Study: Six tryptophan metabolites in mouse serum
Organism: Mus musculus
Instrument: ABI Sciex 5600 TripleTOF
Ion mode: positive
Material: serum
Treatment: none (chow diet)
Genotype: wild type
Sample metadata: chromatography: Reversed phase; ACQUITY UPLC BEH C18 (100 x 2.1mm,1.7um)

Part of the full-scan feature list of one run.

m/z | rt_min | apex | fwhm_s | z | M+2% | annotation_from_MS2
388.1095 | 1.81 | 4.4e3 | 8 | - | - |
130.0494 | 1.81 | 2.9e3 | 26 | - | - |
333.0862 | 1.86 | 7.4e4 | 8 | 1 | - |
635.1390 | 1.86 | 6.2e3 | 13 | - | - |
229.1539 | 1.86 | 2.9e3 | 13 | 1 | - |
290.1340 | 1.86 | 2.5e3 | 10 | - | - |
137.0453 | 1.94 | 1.2e4 | 10 | - | - |
455.0890 | 1.94 | 5.0e3 | 13 | - | - |
386.1118 | 1.99 | 1.4e4 | 8 | - | - |
132.1015 | 2.07 | 5.8e4 | 13 | 1 | 1 | C6H14NO2+
86.0961 | 2.07 | 2.2e4 | 13 | - | - |
641.1533 | 2.12 | 4.7e3 | 10 | - | - |
153.0402 | 2.12 | 2.6e3 | 16 | - | - |
466.1066 | 2.12 | 2.5e3 | 10 | - | - |
294.1542 | 2.20 | 9.5e3 | 16 | 1 | 2 |
276.1441 | 2.20 | 5.1e3 | 16 | 1 | - |
359.1015 | 2.51 | 4.8e3 | 8 | 1 | - |
245.1494 | 2.72 | 2.3e3 | 10 | - | - |
166.0854 | 2.89 | 6.9e4 | 10 | - | - |
328.1384 | 3.02 | 4.9e3 | 10 | - | - |
87.0801 | 3.11 | 7.5e3 | 8 | - | - |
225.0735 | 3.20 | 4.0e3 | 16 | 1 | - |
217.1044 | 3.28 | 2.4e3 | 8 | - | - |
469.1376 | 3.37 | 3.3e3 | 8 | - | - |
232.1536 | 3.46 | 6.0e4 | 10 | 1 | - |
205.0963 | 3.63 | 7.6e4 | 8 | - | - |
188.0695 | 3.63 | 7.5e4 | 8 | - | - |
227.0783 | 3.63 | 4.4e3 | 8 | - | - |
239.0890 | 3.97 | 2.6e3 | 10 | 1 | - |
195.0806 | 4.10 | 8.3e3 | 8 | 1 | - |
227.0887 | 4.23 | 3.5e4 | 13 | - | - |
169.0855 | 4.23 | 9.4e3 | 8 | - | - |
151.0752 | 4.23 | 6.2e3 | 8 | - | - |
123.0799 | 4.23 | 4.6e3 | 8 | 1 | - |
426.0961 | 4.23 | 3.6e3 | 16 | - | - |
173.0800 | 4.36 | 3.8e3 | 8 | - | - |
213.0732 | 4.53 | 5.2e3 | 10 | - | - |
173.0803 | 4.53 | 2.2e3 | 10 | - | - |
305.1567 | 4.58 | 4.2e3 | 10 | - | - |
246.1704 | 4.62 | 2.3e3 | 8 | - | - |
316.2115 | 4.79 | 2.0e4 | 8 | - | - |
246.1697 | 4.79 | 4.1e3 | 10 | - | - |
180.0651 | 4.79 | 3.5e3 | 8 | - | - |
275.1462 | 4.84 | 4.0e3 | 10 | - | - |
211.0938 | 4.92 | 3.5e3 | 10 | - | - |
144.1014 | 4.92 | 2.5e3 | 16 | - | - |
246.1697 | 4.97 | 4.0e3 | 8 | 1 | - |
257.0994 | 4.97 | 3.9e3 | 8 | 1 | - |
217.1066 | 4.97 | 3.4e3 | 8 | - | - |
239.0889 | 5.01 | 6.3e3 | 10 | 1 | - |
349.1823 | 5.05 | 2.4e3 | 8 | - | - |
377.1452 | 5.14 | 3.3e3 | 10 | - | - |
209.0783 | 5.18 | 8.4e3 | 8 | - | - |
239.0884 | 5.22 | 2.6e3 | 8 | - | - |
227.0885 | 5.31 | 2.6e4 | 8 | - | - |
187.0960 | 5.31 | 1.3e4 | 8 | 1 | - |
319.1721 | 5.35 | 2.8e3 | 10 | - | - |
227.0886 | 5.48 | 1.2e4 | 8 | - | - |
187.0961 | 5.48 | 5.9e3 | 13 | - | - |
209.0780 | 5.57 | 5.4e4 | 10 | - | - |
519.1133 | 5.57 | 2.1e4 | 8 | - | - |
123.0798 | 5.57 | 7.2e3 | 10 | 1 | - |
169.0850 | 5.57 | 5.6e3 | 10 | - | - |
141.0904 | 5.57 | 5.1e3 | 10 | - | - |
151.0743 | 5.57 | 3.4e3 | 16 | - | - |
453.1419 | 5.57 | 2.4e3 | 16 | - | - |
271.1149 | 5.61 | 8.4e3 | 8 | - | - |
231.1224 | 5.61 | 6.0e3 | 13 | - | - |
289.1617 | 5.70 | 3.3e3 | 13 | - | - |
285.1296 | 5.74 | 4.9e4 | 10 | 1 | - |
227.1272 | 5.74 | 1.7e4 | 13 | 1 | - |
245.1376 | 5.74 | 9.4e3 | 16 | 1 | - |
316.0592 | 5.74 | 2.9e3 | 16 | 1 | - |
831.8575 | 5.83 | 2.3e4 | 8 | - | - |
271.1153 | 5.83 | 9.6e3 | 10 | - | - |
560.2284 | 5.83 | 3.3e3 | 8 | - | - |
555.5741 | 5.83 | 2.6e3 | 8 | - | - |
424.1653 | 5.83 | 2.5e3 | 10 | - | - |
820.8654 | 5.87 | 1.2e5 | 8 | 2 | - |
253.1040 | 5.96 | 9.6e3 | 8 | - | - |
271.1152 | 6.00 | 1.2e4 | 8 | 1 | - |
157.0855 | 6.09 | 7.8e3 | 8 | - | - |
333.1875 | 6.13 | 3.2e3 | 10 | 1 | - |
253.1043 | 6.17 | 4.9e3 | 8 | - | - |
255.1193 | 6.17 | 2.4e3 | 8 | - | - |
375.2477 | 6.22 | 2.5e3 | 8 | - | - |
201.1114 | 6.30 | 2.5e4 | 8 | 1 | - |
241.1036 | 6.35 | 4.2e4 | 8 | - | - |
447.0910 | 6.35 | 1.2e4 | 13 | - | - |
260.1845 | 6.39 | 1.2e4 | 8 | - | - |
377.2132 | 6.52 | 2.9e3 | 10 | 1 | - |
285.1299 | 6.61 | 3.0e4 | 8 | 1 | - |
245.1378 | 6.61 | 9.1e3 | 8 | - | - |
308.2059 | 6.61 | 3.4e3 | 16 | - | - |
241.1041 | 6.69 | 5.9e4 | 10 | 1 | - |
219.1218 | 6.69 | 3.8e3 | 13 | - | - |
313.0604 | 6.69 | 3.2e3 | 13 | 1 | - |
459.2181 | 6.69 | 2.6e3 | 13 | - | - |
285.1302 | 6.78 | 2.8e4 | 10 | - | - |
245.1373 | 6.78 | 8.4e3 | 10 | - | - |
223.0932 | 6.87 | 6.0e3 | 8 | - | - |
299.1459 | 6.87 | 5.4e3 | 8 | - | - |
421.2392 | 6.87 | 2.4e3 | 13 | - | - |
441.1141 | 7.04 | 1.1e4 | 10 | - | - |
267.1197 | 7.04 | 9.5e3 | 10 | 1 | - |
383.1111 | 7.04 | 3.4e3 | 8 | - | - |
245.1378 | 7.04 | 3.1e3 | 13 | - | - |
290.1957 | 7.04 | 2.5e3 | 28 | - | - |
227.1269 | 7.04 | 2.4e3 | 10 | - | - |
411.1977 | 7.12 | 7.1e3 | 8 | - | - |
389.2159 | 7.12 | 5.9e3 | 8 | - | - |
54.0085 | 7.17 | 6.8e3 | 386 | - | - |
267.1199 | 7.21 | 4.5e3 | 10 | - | - |
321.1303 | 7.30 | 6.2e3 | 8 | - | - |
171.1009 | 7.34 | 9.3e4 | 10 | - | - |
211.0935 | 7.34 | 7.9e4 | 10 | 1 | - |
125.0952 | 7.34 | 4.8e4 | 8 | 1 | - |
431.1336 | 7.34 | 2.1e4 | 8 | - | - |
143.1060 | 7.34 | 8.8e3 | 8 | - | - |
153.0904 | 7.34 | 8.2e3 | 8 | - | - |
233.0758 | 7.34 | 5.5e3 | 10 | - | - |
135.0800 | 7.34 | 4.8e3 | 8 | - | - |
267.1198 | 7.38 | 1.5e4 | 8 | - | - |
311.1454 | 7.38 | 8.8e3 | 13 | - | - |
283.0500 | 7.38 | 3.0e3 | 10 | - | - |
245.1387 | 7.38 | 2.9e3 | 10 | - | - |
215.1273 | 7.43 | 7.1e4 | 16 | - | - |
256.1242 | 7.43 | 4.3e4 | 8 | 1 | - |
313.1613 | 7.43 | 2.9e4 | 8 | 1 | - |
216.1302 | 7.43 | 2.4e4 | 8 | - | - |
271.1534 | 7.43 | 3.2e3 | 10 | - | - |
157.0851 | 7.43 | 3.0e3 | 13 | - | - |
514.2803 | 7.47 | 4.4e3 | 16 | 1 | - |
195.0984 | 7.47 | 2.9e3 | 8 | - | - |
255.1197 | 7.51 | 9.9e4 | 13 | - | - |
233.1376 | 7.51 | 1.2e4 | 10 | - | - |
518.1784 | 7.51 | 1.1e4 | 10 | - | - |
277.1021 | 7.51 | 4.0e3 | 13 | - | - |
503.2143 | 7.51 | 3.4e3 | 13 | - | - |
531.2104 | 7.51 | 2.4e3 | 16 | - | - |
509.2310 | 7.56 | 7.9e3 | 13 | 1 | - |
327.0757 | 7.56 | 3.0e3 | 10 | - | - |
185.1141 | 7.56 | 2.8e3 | 10 | - | - |
313.1614 | 7.64 | 8.0e4 | 10 | 1 | 2 |
273.1693 | 7.64 | 3.9e4 | 8 | - | - |
344.0903 | 7.64 | 4.2e3 | 16 | - | - |
336.2364 | 7.64 | 3.9e3 | 13 | - | - |
241.1403 | 7.69 | 4.4e3 | 10 | - | - |
195.0987 | 7.73 | 4.4e3 | 13 | - | - |
496.2709 | 7.73 | 4.3e3 | 10 | - | - |
532.2921 | 7.73 | 3.4e3 | 10 | - | - |
554.2739 | 7.73 | 2.7e3 | 10 | - | - |
977.4915 | 7.77 | 8.4e3 | 10 | - | - |
977.2400 | 7.77 | 8.3e3 | 10 | 2 | - |
977.9932 | 7.77 | 4.1e3 | 10 | - | - |
982.9850 | 7.77 | 3.6e3 | 10 | - | - |
982.7346 | 7.77 | 3.2e3 | 10 | - | - |
466.2611 | 7.86 | 1.5e4 | 13 | 1 | 10 |
311.1459 | 7.86 | 2.5e3 | 18 | - | - |
299.1462 | 7.90 | 5.9e4 | 10 | 1 | 3 |
259.1536 | 7.90 | 2.2e4 | 10 | 1 | - |
502.2821 | 7.90 | 1.2e4 | 10 | 1 | - |
484.2711 | 7.90 | 8.3e3 | 10 | 1 | 11 |
524.2634 | 7.90 | 6.1e3 | 10 | 1 | 12 |
322.2222 | 7.90 | 5.3e3 | 10 | 1 | - |
516.2969 | 7.94 | 1.1e4 | 13 | 1 | 11 |
538.2785 | 7.94 | 2.9e3 | 18 | 1 | - |
367.1390 | 7.94 | 2.9e3 | 8 | - | - |
299.1462 | 8.07 | 2.8e4 | 8 | 1 | - |
259.1536 | 8.07 | 9.6e3 | 10 | - | - |
480.2767 | 8.07 | 4.1e3 | 16 | 1 | 9 |
532.2928 | 8.07 | 2.5e3 | 13 | - | - |
462.2656 | 8.07 | 2.4e3 | 18 | 1 | 23 |
237.1092 | 8.16 | 6.9e3 | 8 | - | - |
267.1196 | 8.16 | 4.5e3 | 13 | 1 | - |
197.1165 | 8.16 | 3.1e3 | 8 | - | - |
327.1769 | 8.25 | 4.6e3 | 10 | 1 | - |
287.1855 | 8.25 | 2.3e3 | 10 | - | - |
281.1357 | 8.29 | 8.9e3 | 8 | 1 | - |
496.2715 | 8.33 | 1.6e4 | 10 | 1 | - |
514.2818 | 8.33 | 1.1e4 | 10 | - | - |
554.2738 | 8.33 | 6.3e3 | 10 | 1 | 8 |
185.1166 | 8.55 | 6.3e3 | 8 | - | - |
327.1767 | 8.55 | 3.3e3 | 10 | - | - |
139.1109 | 8.55 | 3.1e3 | 8 | - | - |
225.1096 | 8.55 | 2.6e3 | 10 | - | - |
287.1854 | 8.55 | 2.5e3 | 8 | - | - |
269.1349 | 8.59 | 2.6e5 | 16 | 1 | 2 |
229.1422 | 8.59 | 2.2e5 | 18 | - | - |
230.1458 | 8.59 | 7.4e4 | 10 | 1 | - |
247.1533 | 8.59 | 4.5e4 | 10 | 1 | - |
546.2102 | 8.59 | 3.5e4 | 10 | - | - |
537.2628 | 8.59 | 2.4e4 | 10 | - | - |
547.2160 | 8.59 | 2.1e4 | 10 | 1 | 37 |
171.1009 | 8.59 | 1.8e4 | 10 | 1 | - |
531.2463 | 8.59 | 1.4e4 | 10 | - | - |
515.2804 | 8.59 | 1.2e4 | 16 | - | - |
125.0952 | 8.59 | 8.4e3 | 10 | 1 | - |
291.1179 | 8.59 | 6.0e3 | 10 | - | - |
211.1322 | 8.59 | 3.2e3 | 18 | - | - |
559.2449 | 8.59 | 3.1e3 | 10 | - | - |
228.4228 | 8.59 | 2.7e3 | 16 | - | - |
285.1078 | 8.59 | 2.7e3 | 13 | - | - |
292.2109 | 8.59 | 2.2e3 | 23 | 1 | - |
300.0652 | 8.63 | 5.2e3 | 10 | - | - |
510.2859 | 8.63 | 3.9e3 | 26 | - | - |
268.2878 | 8.63 | 2.7e3 | 13 | - | - |
313.1617 | 8.68 | 7.7e4 | 10 | 1 | - |
273.1687 | 8.68 | 3.6e4 | 23 | 1 | - |
336.2368 | 8.68 | 4.7e3 | 18 | - | - |
291.1791 | 8.68 | 2.8e3 | 10 | - | - |
532.2872 | 8.68 | 2.4e3 | 18 | - | - |
815.3550 | 8.72 | 6.6e3 | 10 | 1 | - |
494.2559 | 8.72 | 6.5e3 | 10 | 1 | - |
818.3623 | 8.72 | 2.6e3 | 16 | - | - |
800.3975 | 8.76 | 6.4e3 | 49 | 1 | - |
516.2970 | 8.81 | 2.8e5 | 10 | 1 | 10 |
785.9339 | 8.81 | 6.7e3 | 10 | - | - |
786.4317 | 8.81 | 2.9e3 | 10 | - | - |
793.9242 | 8.85 | 2.2e3 | 26 | - | - |
462.2655 | 8.89 | 1.6e5 | 18 | 1 | 13 |
538.2786 | 8.89 | 8.8e4 | 36 | 1 | 11 |
496.2712 | 8.89 | 9.3e3 | 10 | - | - |
545.7231 | 8.89 | 7.9e3 | 31 | - | - |
520.2656 | 8.89 | 6.1e3 | 10 | 1 | - |
486.6357 | 8.89 | 5.6e3 | 23 | - | - |
460.2511 | 8.89 | 4.5e3 | 13 | - | - |
560.2614 | 8.89 | 3.8e3 | 18 | 1 | - |
337.2503 | 8.89 | 3.6e3 | 18 | 1 | - |
461.2591 | 8.89 | 3.4e3 | 10 | - | - |
536.2613 | 8.89 | 2.6e3 | 21 | - | - |
502.2615 | 8.89 | 2.6e3 | 18 | - | - |
555.2619 | 8.89 | 2.6e3 | 16 | - | - |
480.2763 | 8.94 | 8.2e5 | 26 | 1 | 11 |
450.2652 | 8.94 | 5.8e3 | 28 | 1 | - |
355.2623 | 8.94 | 3.6e3 | 18 | - | - |
512.2651 | 8.94 | 3.3e3 | 31 | 1 | - |
487.6538 | 8.94 | 2.4e3 | 10 | - | - |
546.7905 | 8.94 | 2.2e3 | 26 | - | - |
561.3552 | 8.98 | 1.2e4 | 34 | 1 | 18 |
478.7587 | 8.98 | 4.7e3 | 18 | 2 | - |
479.7544 | 8.98 | 2.8e3 | 21 | - | - |
504.7613 | 8.98 | 2.8e3 | 26 | - | - |
498.2866 | 9.02 | 2.2e5 | 34 | 1 | 10 |
775.4373 | 9.02 | 4.2e3 | 16 | - | - |
541.2840 | 9.02 | 2.5e3 | 18 | - | - |
800.9000 | 9.07 | 7.5e3 | 36 | 1 | 33 |
773.9432 | 9.07 | 6.5e3 | 23 | 2 | - |
792.9165 | 9.07 | 2.7e3 | 36 | - | - |
533.3250 | 9.11 | 9.8e3 | 28 | 1 | - |
784.9324 | 9.11 | 7.9e3 | 16 | 2 | - |
542.7533 | 9.11 | 5.4e3 | 41 | 2 | - |
802.3990 | 9.11 | 3.5e3 | 23 | 1 | - |
786.4340 | 9.11 | 3.2e3 | 16 | - | - |
535.2691 | 9.11 | 2.6e3 | 34 | - | - |
502.2851 | 9.11 | 2.5e3 | 31 | - | - |
533.3205 | 9.15 | 8.5e3 | 41 | 1 | - |
793.4167 | 9.15 | 4.7e3 | 13 | - | - |
519.3034 | 9.15 | 3.4e3 | 28 | - | - |
811.3865 | 9.15 | 2.4e3 | 41 | - | - |
554.2484 | 9.20 | 2.3e3 | 31 | 1 | - |
576.3283 | 9.24 | 4.1e3 | 26 | - | - |
564.9094 | 9.24 | 2.5e3 | 36 | - | - |
544.2524 | 9.24 | 2.4e3 | 47 | 2 | - |
810.3791 | 9.24 | 2.4e3 | 18 | - | - |
783.9238 | 9.33 | 5.5e3 | 21 | 2 | - |
295.1517 | 9.33 | 2.4e3 | 16 | - | - |
559.3389 | 9.41 | 6.7e3 | 18 | 1 | - |
460.2514 | 9.41 | 5.4e3 | 26 | 1 | - |
541.7452 | 9.41 | 3.2e3 | 18 | 2 | - |
800.8898 | 9.41 | 2.8e3 | 10 | 1 | - |
792.9046 | 9.41 | 2.5e3 | 10 | 2 | - |
514.2821 | 9.46 | 2.0e5 | 21 | 1 | - |
536.2639 | 9.46 | 5.1e4 | 26 | 1 | - |
478.2607 | 9.46 | 2.1e4 | 28 | 1 | - |
531.3089 | 9.46 | 1.2e4 | 18 | 1 | - |
793.9075 | 9.46 | 2.8e3 | 18 | 2 | - |
798.3827 | 9.46 | 2.7e3 | 21 | 2 | - |
781.9102 | 9.46 | 2.5e3 | 21 | 2 | - |
540.7402 | 9.46 | 2.4e3 | 16 | 2 | - |
201.1123 | 9.50 | 4.5e3 | 10 | - | - |
301.2010 | 9.50 | 4.4e3 | 13 | - | - |
369.1517 | 9.54 | 5.4e3 | 8 | - | - |
283.1511 | 9.58 | 9.5e4 | 8 | 1 | - |
243.1587 | 9.58 | 4.4e4 | 8 | - | - |
261.1694 | 9.58 | 3.7e4 | 8 | - | - |
979.5876 | 9.58 | 2.5e3 | 8 | - | - |
467.3193 | 9.58 | 2.4e3 | 10 | - | - |
558.2453 | 9.63 | 2.8e3 | 57 | 1 | - |
305.1962 | 9.67 | 2.9e3 | 21 | 1 | - |
287.1851 | 9.71 | 9.5e4 | 18 | - | - |
328.1811 | 9.71 | 2.7e4 | 16 | - | - |
464.2818 | 9.76 | 5.4e4 | 16 | 1 | 10 |
199.1323 | 9.76 | 2.9e4 | 10 | - | - |
482.2903 | 9.76 | 1.8e4 | 13 | 1 | 10 |
500.3012 | 9.76 | 1.4e4 | 10 | 1 | 16 |
522.2843 | 9.76 | 1.0e4 | 16 | 1 | 10 |
995.5637 | 9.76 | 5.7e3 | 13 | 1 | 35 |
999.5942 | 9.76 | 5.3e3 | 10 | - | - |
886.5448 | 9.76 | 3.1e3 | 13 | 1 | - |
496.2719 | 9.80 | 2.0e5 | 21 | - | - |
497.2748 | 9.80 | 1.1e5 | 10 | - | - |
884.5313 | 9.80 | 5.7e3 | 10 | 1 | - |
518.2530 | 9.80 | 5.0e3 | 16 | 1 | - |
991.5350 | 9.80 | 4.0e3 | 10 | 1 | 67 |
327.1775 | 9.84 | 1.1e5 | 18 | - | - |
288.1883 | 9.84 | 1.6e4 | 18 | - | - |
350.2529 | 9.84 | 7.5e3 | 18 | 1 | - |
229.1427 | 9.84 | 4.4e3 | 18 | - | - |
329.1834 | 9.84 | 2.6e3 | 18 | - | - |
413.1774 | 9.84 | 2.4e3 | 16 | 1 | - |
430.2935 | 9.89 | 8.4e3 | 8 | 1 | - |
448.3051 | 9.89 | 6.8e3 | 10 | - | - |
185.1166 | 9.89 | 2.4e3 | 13 | - | - |
373.2730 | 9.93 | 1.3e4 | 8 | - | - |
355.2625 | 9.93 | 5.9e3 | 13 | - | - |
391.2842 | 9.93 | 2.6e3 | 10 | - | - |
649.3551 | 9.97 | 3.3e3 | 8 | - | - |
671.3378 | 9.97 | 3.2e3 | 10 | 1 | - |
213.1090 | 9.97 | 3.1e3 | 10 | - | - |
473.3238 | 9.97 | 2.6e3 | 13 | - | - |
383.1678 | 10.15 | 6.4e3 | 8 | 1 | - |
295.1510 | 10.23 | 5.2e3 | 16 | - | - |
546.3084 | 10.28 | 1.6e4 | 8 | 1 | - |
528.2975 | 10.28 | 5.3e3 | 8 | 1 | - |
492.2765 | 10.28 | 5.1e3 | 10 | 1 | - |
568.2909 | 10.28 | 4.9e3 | 10 | 1 | - |
510.2870 | 10.28 | 4.3e3 | 10 | - | - |
999.5974 | 10.32 | 3.9e4 | 8 | - | - |
522.2841 | 10.32 | 1.7e4 | 10 | 1 | 8 |
478.2604 | 10.32 | 1.1e4 | 13 | 1 | - |
460.2508 | 10.32 | 5.2e3 | 13 | 1 | - |
531.3076 | 10.32 | 3.7e3 | 16 | - | - |
361.1854 | 10.32 | 3.3e3 | 16 | - | - |
464.2804 | 10.36 | 1.6e5 | 8 | 1 | 6 |
484.2908 | 10.36 | 3.5e3 | 18 | 1 | - |
545.7234 | 10.40 | 2.6e3 | 21 | - | - |
480.2765 | 10.45 | 3.2e5 | 21 | 1 | - |
462.2658 | 10.45 | 2.7e5 | 21 | 1 | - |
561.3545 | 10.45 | 7.3e3 | 47 | 1 | - |
526.5132 | 10.45 | 2.3e3 | 44 | - | - |
498.2870 | 10.49 | 3.3e5 | 36 | 1 | - |
516.2972 | 10.49 | 2.4e5 | 34 | 1 | 18 |
784.9318 | 10.49 | 4.4e3 | 18 | 2 | - |
773.9414 | 10.49 | 3.5e3 | 18 | 2 | - |
337.2510 | 10.49 | 3.1e3 | 28 | - | - |
468.5053 | 10.49 | 2.6e3 | 23 | - | - |
387.2005 | 10.53 | 5.1e3 | 18 | - | - |
427.1929 | 10.53 | 3.3e3 | 10 | - | - |
504.7625 | 10.53 | 3.1e3 | 16 | - | - |
486.6352 | 10.53 | 2.7e3 | 16 | - | - |
543.2547 | 10.53 | 2.6e3 | 16 | 2 | - |
564.9101 | 10.53 | 2.3e3 | 44 | - | - |
535.2685 | 10.53 | 2.3e3 | 10 | - | - |
801.4001 | 10.62 | 4.2e3 | 18 | 2 | - |
257.1743 | 10.66 | 1.7e5 | 10 | 1 | 2 |
275.1850 | 10.66 | 1.7e5 | 8 | 1 | 2 |
297.1667 | 10.66 | 1.1e5 | 8 | 1 | 2 |
171.1008 | 10.66 | 8.5e3 | 8 | - | - |
320.2415 | 10.66 | 4.6e3 | 10 | - | - |
790.4718 | 10.66 | 4.4e3 | 13 | - | - |
239.1637 | 10.66 | 3.7e3 | 8 | - | - |
125.0953 | 10.66 | 3.2e3 | 8 | - | - |
584.0725 | 10.66 | 2.3e3 | 34 | - | - |
800.3983 | 10.75 | 4.4e3 | 34 | 2 | - |
533.3242 | 10.79 | 1.8e4 | 36 | 1 | 12 |
301.2005 | 10.79 | 8.7e3 | 10 | 1 | - |
501.2890 | 10.79 | 5.3e3 | 31 | 1 | - |
792.9087 | 10.79 | 2.4e3 | 23 | - | - |
542.7534 | 10.84 | 3.7e3 | 28 | 2 | - |
795.9223 | 10.84 | 3.3e3 | 28 | 2 | - |
562.3586 | 10.84 | 2.5e3 | 23 | 1 | - |
255.2061 | 10.92 | 4.1e4 | 13 | - | - |
401.2161 | 10.92 | 4.0e3 | 23 | 1 | - |
341.1928 | 10.92 | 2.6e3 | 26 | 1 | - |
538.2790 | 10.97 | 6.2e4 | 34 | 1 | 10 |
465.2754 | 10.97 | 9.0e3 | 23 | - | - |
452.3354 | 10.97 | 8.7e3 | 8 | - | - |
520.2681 | 10.97 | 5.2e3 | 60 | 1 | - |
554.2461 | 11.01 | 2.4e3 | 65 | - | - |
551.1974 | 11.01 | 2.3e3 | 21 | 1 | - |
373.2733 | 11.05 | 5.1e4 | 10 | 1 | - |
355.2625 | 11.05 | 2.1e4 | 13 | 1 | - |
924.5812 | 11.05 | 1.2e4 | 13 | - | - |
391.2833 | 11.05 | 1.1e4 | 10 | 1 | - |
397.1819 | 11.10 | 1.6e4 | 13 | 1 | - |
392.2270 | 11.10 | 4.0e3 | 13 | 1 | - |
420.2577 | 11.10 | 3.6e3 | 13 | - | - |
483.2895 | 11.10 | 3.2e3 | 31 | - | - |
375.2011 | 11.14 | 4.8e3 | 21 | 1 | - |
569.2086 | 11.14 | 3.6e3 | 65 | - | - |
466.3148 | 11.18 | 8.4e4 | 10 | 1 | - |
430.2939 | 11.18 | 4.9e4 | 10 | - | - |
981.6032 | 11.18 | 3.8e4 | 10 | 1 | - |
412.2838 | 11.18 | 3.4e4 | 8 | - | - |
448.3048 | 11.18 | 3.1e4 | 10 | 1 | - |
488.2961 | 11.18 | 2.0e4 | 8 | - | - |
511.3726 | 11.18 | 5.7e3 | 13 | - | - |
373.2730 | 11.22 | 3.0e4 | 8 | - | - |
480.3267 | 11.22 | 6.4e3 | 10 | - | - |
